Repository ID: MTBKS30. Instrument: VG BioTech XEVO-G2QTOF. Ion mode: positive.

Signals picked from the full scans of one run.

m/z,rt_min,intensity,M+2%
781.233,3.61,4.0e2,-
551.261,3.61,4.0e2,-
387.192,3.61,3.3e2,-
368.177,3.61,3.1e2,-
665.239,3.61,2.9e2,-
330.110,3.61,2.9e2,-
427.174,3.61,2.5e2,-
167.074,3.61,1.6e2,-
111.019,3.61,1.6e2,-
725.248,3.62,4.6e2,-
133.101,3.62,3.7e2,-
110.019,3.62,3.2e2,-
223.132,3.62,3.1e2,-
549.258,3.62,2.6e2,-
121.103,3.62,1.2e2,-
434.275,3.62,1.2e2,-
209.155,3.63,4.7e2,-
155.108,3.63,2.8e2,-
356.104,3.63,2.3e2,-
154.991,3.63,1.4e2,-
508.194,3.63,1.3e2,-
157.048,3.67,3.2e2,-
668.218,3.67,3.0e2,-
610.189,3.67,2.2e2,-
139.110,3.67,1.5e2,-
224.169,3.67,1.4e2,-
638.265,3.67,1.4e2,-
648.219,3.68,4.7e2,-
387.207,3.68,4.3e2,-
678.240,3.68,3.6e2,-
622.268,3.68,2.0e2,-
195.068,3.68,1.9e2,-
147.079,3.68,1.5e2,-
183.139,3.69,3.5e2,-
694.227,3.69,2.7e2,-
625.292,3.69,2.6e2,-
638.253,3.69,2.5e2,-
588.256,3.69,2.2e2,-
179.142,3.69,1.6e2,-
622.241,3.69,1.1e2,-
